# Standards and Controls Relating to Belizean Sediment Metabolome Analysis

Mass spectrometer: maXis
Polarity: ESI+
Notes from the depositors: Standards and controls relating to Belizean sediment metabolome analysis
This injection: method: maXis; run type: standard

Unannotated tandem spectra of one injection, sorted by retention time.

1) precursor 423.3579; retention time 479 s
Very strong (> 50 %): 320.296. Strong (15–50 %): 321.299 423.356. Weak (≤ 4 %): 322.301.

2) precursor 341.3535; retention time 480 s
Very strong (> 50 %): 296.296 341.354. Medium (4–15 %): 297.297. Weak (≤ 4 %): 97.101 105.035 107.018 131.003 256.258 316.859.

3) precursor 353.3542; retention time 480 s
Very strong (> 50 %): 322.312 353.356. Strong (15–50 %): 296.295. Medium (4–15 %): 211.061 225.114 231.024 256.869 258.038 265.254 270.991 308.069 310.281 315.995 317.083 322.691 323.313 323.335 336.328 337.319 351.242. Weak (≤ 4 %): 323.666.

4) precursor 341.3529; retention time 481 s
Very strong (> 50 %): 296.295 341.354. Strong (15–50 %): 297.299. Medium (4–15 %): 240.230. Weak (≤ 4 %): 103.120 141.011 145.074 163.145 165.159 183.174 195.025 215.059 222.849 233.966 252.052 316.116 339.116 339.255 339.333.

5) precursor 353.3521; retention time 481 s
Very strong (> 50 %): 322.308 353.355. Strong (15–50 %): 296.297 323.320. Medium (4–15 %): 225.034 250.804 277.095 290.950 292.155 293.213 308.850 315.041 317.195 322.255 334.164 336.058 336.331 337.405. Weak (≤ 4 %): 189.047 254.927 323.267.

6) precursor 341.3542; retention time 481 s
Very strong (> 50 %): 296.296 341.351. Medium (4–15 %): 297.298. Weak (≤ 4 %): 77.003 86.097 239.238 247.184 247.242 257.969 296.234 298.296 316.975 339.343.

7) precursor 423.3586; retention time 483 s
Very strong (> 50 %): 320.296. Strong (15–50 %): 321.297 423.357. Weak (≤ 4 %): 322.306.

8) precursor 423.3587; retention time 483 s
Very strong (> 50 %): 320.295. Strong (15–50 %): 321.298 423.359. Weak (≤ 4 %): 322.297.

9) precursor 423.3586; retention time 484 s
Very strong (> 50 %): 320.295. Strong (15–50 %): 321.299 423.360. Weak (≤ 4 %): 322.302.

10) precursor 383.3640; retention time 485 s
Very strong (> 50 %): 322.310 383.364. Medium (4–15 %): 135.117 323.311 324.318 343.876 363.305. Weak (≤ 4 %): 116.997 197.080 198.866 216.197 226.942 257.143 272.994 287.189 300.748 313.206 321.085 322.265 323.355 332.854 359.020 381.384.

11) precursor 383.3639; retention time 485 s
Very strong (> 50 %): 322.311 383.364. Strong (15–50 %): 323.319. Medium (4–15 %): 353.859. Weak (≤ 4 %): 136.912 157.083 238.087 301.982 318.854 324.318 325.924 331.227 342.754 346.994 381.187 381.256 381.357.

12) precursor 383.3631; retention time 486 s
Very strong (> 50 %): 322.310 383.361. Medium (4–15 %): 143.004 261.835 322.667 323.312 381.390. Weak (≤ 4 %): 80.948 208.124 231.948 246.929 281.206 310.764 318.966 320.755 323.249 324.322 326.996 358.882 359.941 364.674 380.965 381.093.

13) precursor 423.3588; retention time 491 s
Very strong (> 50 %): 320.295 421.339. Strong (15–50 %): 318.279 363.339. Medium (4–15 %): 126.053 296.300 321.303 364.342 421.289. Weak (≤ 4 %): 80.949 89.058 123.015 151.154 158.962 163.166 225.082 239.243 319.278 322.298 365.342 403.769.

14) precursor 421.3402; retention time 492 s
Very strong (> 50 %): 421.341. Strong (15–50 %): 363.334. Medium (4–15 %): 126.050 296.294 318.276 320.292 418.835. Weak (≤ 4 %): 83.086 125.954 178.107 194.082 218.026 239.224 239.257 290.251 294.223 297.295 319.237 319.282 319.319 321.294 328.249 352.244 353.252 355.874 359.295 364.336 364.434 365.309 365.340 365.375 372.273 410.304 418.892 419.225 419.336.

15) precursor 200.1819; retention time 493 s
Very strong (> 50 %): 200.182. Strong (15–50 %): 128.106. Medium (4–15 %): 100.073 108.089 114.095 128.949 129.083 140.071 142.124 154.126. Weak (≤ 4 %): 109.103 168.140 198.183.

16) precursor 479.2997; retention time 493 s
Very strong (> 50 %): 421.340. Strong (15–50 %): 296.294 363.345 422.343 437.318. Medium (4–15 %): 241.142 276.223 318.278 319.275 324.222 326.133 364.342 405.313 410.319 418.332 423.318 430.171 438.244 476.316 476.776. Weak (≤ 4 %): 156.867 393.320 412.333.

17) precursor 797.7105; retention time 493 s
Very strong (> 50 %): 296.296. Strong (15–50 %): 297.299 399.359 797.711. Medium (4–15 %): 400.361.

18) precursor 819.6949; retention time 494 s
Very strong (> 50 %): 421.340 819.691. Strong (15–50 %): 296.295 318.276 363.338 422.345 817.182. Medium (4–15 %): 126.051 297.298 319.278 364.344 418.338 418.833 437.310 617.502 618.010 816.684 817.688. Weak (≤ 4 %): 355.356 377.353 419.332 423.353 540.373 618.515 818.188.

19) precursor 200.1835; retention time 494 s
Very strong (> 50 %): 200.182. Strong (15–50 %): 128.108. Medium (4–15 %): 83.048 101.939 168.107 182.154 187.109 194.969 196.177.

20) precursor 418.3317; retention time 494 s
Very strong (> 50 %): 296.294 363.335 418.331. Strong (15–50 %): 318.280. Medium (4–15 %): 126.051 136.074 294.212 297.297 319.285. Weak (≤ 4 %): 85.102 127.057 164.025 178.119 214.073 278.022 298.309 299.211 312.221 326.259 330.242 337.264 343.238 358.256 371.268 398.312 411.322 416.676.

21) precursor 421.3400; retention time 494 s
Very strong (> 50 %): 421.341. Strong (15–50 %): 318.278 363.335. Medium (4–15 %): 126.052 296.295 364.344 418.833. Weak (≤ 4 %): 127.058 137.078 162.142 169.071 207.152 248.189 268.264 290.229 290.260 297.288 298.312 304.274 318.206 319.252 319.297 320.290 352.262 364.251 377.357 379.317 384.278 418.318 418.779 419.335.

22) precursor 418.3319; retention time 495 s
Very strong (> 50 %): 296.293 318.279 363.335 418.333. Strong (15–50 %): 126.054 297.301. Medium (4–15 %): 128.062 136.073 142.988 194.084 207.155 239.231 263.099 264.877 279.201 319.279 354.268 364.254 364.339 378.180 379.298 411.291 413.843 415.160 416.513.

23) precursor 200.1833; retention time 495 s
Very strong (> 50 %): 200.184. Strong (15–50 %): 128.106. Medium (4–15 %): 80.953 81.070 117.955 140.069 156.139 158.003 159.972 170.149 177.986 178.960 182.844 187.069.

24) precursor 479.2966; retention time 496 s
Very strong (> 50 %): 421.339. Strong (15–50 %): 318.281 422.343 437.304. Medium (4–15 %): 126.046 173.078 188.018 240.993 251.121 269.139 281.141 306.215 309.109 311.025 319.278 336.248 363.341 364.357 371.001 393.311 415.324 419.001 422.285 423.140 423.350 439.315 442.296 475.285 477.286.

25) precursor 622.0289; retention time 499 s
Very strong (> 50 %): 622.030. Strong (15–50 %): 540.006 620.423. Medium (4–15 %): 186.954 244.863 268.080 274.938 289.945 306.911 308.755 309.950 311.889 313.943 318.293 353.224 360.068 386.727 411.339 420.928 421.315 422.344 429.776 436.816 453.015 477.992 480.312 488.849 494.004 515.065 521.119 524.834 546.833 619.091.

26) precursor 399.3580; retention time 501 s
Very strong (> 50 %): 296.295. Strong (15–50 %): 297.299 399.358.

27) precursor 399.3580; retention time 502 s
Very strong (> 50 %): 296.295. Strong (15–50 %): 297.299 399.358. Weak (≤ 4 %): 298.300.

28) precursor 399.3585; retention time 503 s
Very strong (> 50 %): 296.295. Strong (15–50 %): 297.299 399.357.

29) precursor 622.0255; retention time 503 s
Very strong (> 50 %): 622.028. Medium (4–15 %): 161.091 184.983 185.044 205.982 228.934 248.989 250.816 251.164 268.922 269.935 288.918 289.950 318.279 320.882 321.778 331.927 350.951 352.950 374.988 377.773 382.690 384.845 410.726 454.884 454.910 475.983 479.972 493.994 509.201 512.770 515.240 539.994 558.012 577.440 604.520.

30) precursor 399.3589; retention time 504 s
Very strong (> 50 %): 296.295. Strong (15–50 %): 297.298 399.362.

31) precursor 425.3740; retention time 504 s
Very strong (> 50 %): 322.311. Strong (15–50 %): 323.317 425.370. Medium (4–15 %): 324.325 423.369. Weak (≤ 4 %): 285.199 313.737 351.924 365.156 371.167 394.807.

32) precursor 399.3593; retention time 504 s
Very strong (> 50 %): 296.296. Strong (15–50 %): 399.357. Medium (4–15 %): 297.298. Weak (≤ 4 %): 298.305.

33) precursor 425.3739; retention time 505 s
Very strong (> 50 %): 322.311. Strong (15–50 %): 323.315 425.374. Weak (≤ 4 %): 324.316.

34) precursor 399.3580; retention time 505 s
Very strong (> 50 %): 296.295. Strong (15–50 %): 297.299 399.363. Medium (4–15 %): 296.253.

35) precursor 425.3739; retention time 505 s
Very strong (> 50 %): 322.311. Strong (15–50 %): 323.313 425.374.

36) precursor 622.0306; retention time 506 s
Very strong (> 50 %): 622.029. Strong (15–50 %): 322.312 344.288 393.963 447.360 540.006. Medium (4–15 %): 126.054 185.976 217.060 239.158 285.953 287.949 291.936 298.347 309.954 311.949 324.329 385.263 405.318 417.310 435.964 448.352 449.355 452.895 504.241 505.316 506.311 522.278 538.865 558.005 579.321 581.764 601.226 602.028 607.868 620.461.

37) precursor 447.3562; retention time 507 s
Very strong (> 50 %): 447.355. Strong (15–50 %): 344.291 389.350. Medium (4–15 %): 126.054 322.313 345.297 444.355 444.846 445.354. Weak (≤ 4 %): 219.009 226.142 235.187 245.092 246.175 268.083 274.982 276.125 279.126 280.174 323.302 344.242 347.748 352.238 353.187 363.286 380.240 390.353 391.362 392.282 401.348 403.796 435.316 438.330 442.361 444.499 445.852.

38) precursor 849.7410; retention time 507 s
Very strong (> 50 %): 322.311. Strong (15–50 %): 323.314 425.373 849.739. Medium (4–15 %): 426.383. Weak (≤ 4 %): 324.318 447.353.

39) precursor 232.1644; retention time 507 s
Very strong (> 50 %): 232.164. Medium (4–15 %): 142.018 154.070 187.027 199.145.

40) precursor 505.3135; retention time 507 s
Very strong (> 50 %): 447.353. Strong (15–50 %): 344.290 448.354 463.321. Medium (4–15 %): 126.053 132.979 133.016 141.990 146.991 172.887 218.959 307.184 323.325 338.239 356.248 390.353 403.360 413.169 415.902 420.193 441.029 442.469 444.339 448.313 463.381 464.364 465.316 466.178 481.326 495.800 503.304 505.315. Weak (≤ 4 %): 205.101 220.146 389.328 445.833.
